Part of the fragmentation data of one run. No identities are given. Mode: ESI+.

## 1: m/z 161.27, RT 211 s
strong (>30%): 104.83 118.84 132.84
medium (5-30%): 133.95 142.81 143.96 145.01 146.00
weak (<5%): 80.84 90.89 92.88 105.95 116.89 117.96 119.93 130.81 131.91 146.85

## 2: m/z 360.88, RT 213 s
strong (>30%): 292.87 341.94 342.98
medium (5-30%): 290.01 291.90 300.90 302.92 304.02 314.83 317.01 324.91 332.26 332.92 333.98 344.09 345.91 352.13 360.84

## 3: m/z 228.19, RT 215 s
strong (>30%): 158.75 208.90 209.84 210.84
medium (5-30%): 131.84 151.00 156.99 159.76 170.92 173.00 182.96 184.96 187.02 199.00 200.05 211.85 212.92 213.90

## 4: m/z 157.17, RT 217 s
strong (>30%): 128.82 138.79
medium (5-30%): 62.71 104.84 114.77 129.78 132.91 140.86 141.86 142.91
weak (<5%): 109.93 110.83 111.91 127.88 139.91

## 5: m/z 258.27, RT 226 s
strong (>30%): 87.81 88.78 101.84 102.83 116.88 198.70 200.80
medium (5-30%): 115.86 131.01 144.93 159.03 173.06 187.09 199.91 215.00 239.09 239.96 240.85

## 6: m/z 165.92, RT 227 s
strong (>30%): 132.76 146.85 150.78
medium (5-30%): 80.74 94.82 106.92 108.87 119.95 120.78 122.87 133.75 134.91 136.92 137.95 147.91 148.98 151.90
weak (<5%): 109.92

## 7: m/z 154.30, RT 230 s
strong (>30%): 126.86
medium (5-30%): 69.76 96.79 97.75 98.88 108.82 110.84 121.83 122.69 124.86 125.82 134.91 135.84 136.89 137.95 140.81
weak (<5%): 109.79 111.97

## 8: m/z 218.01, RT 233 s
strong (>30%): 80.65 158.81 202.77
medium (5-30%): 82.64 90.70 130.77 148.71 159.82 172.87 184.70 188.90 189.83 190.81 198.82 199.93 200.88 201.89 203.84

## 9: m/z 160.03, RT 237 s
strong (>30%): 114.80 116.83 130.81 131.85 144.85
medium (5-30%): 69.85 104.82 112.79 113.85 115.91 117.89 126.80 127.85 129.84 132.85 140.79 141.81 143.91

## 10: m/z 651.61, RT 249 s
strong (>30%): 351.20 377.19 633.38
medium (5-30%): 333.21 350.26 352.21 359.22 369.23 378.18 395.26 614.16 615.19 632.35 634.36
weak (<5%): 349.24 396.30 538.31 616.12

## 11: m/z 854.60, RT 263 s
strong (>30%): 835.37
medium (5-30%): 498.25 516.25 817.36 818.35 836.40
weak (<5%): 433.19 480.23 499.19 823.52

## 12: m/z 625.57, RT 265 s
strong (>30%): 351.19 369.21 606.33 607.33
medium (5-30%): 323.16 333.25 350.22 352.20 510.28 511.31 512.21 608.30
weak (<5%): 324.24 349.16 508.53 513.28 566.50 589.42

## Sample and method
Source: Photobacterium halotolerans
Mass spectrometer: LTQ FT
Sample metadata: material: microbial culture; method: flow-probe liquid microjunction sampling, LTQ FT, MS1
Title: 40 Microbial Strains Worldwide Real-Time Metabolomics Using Flow-Probe Raw Thermo Files
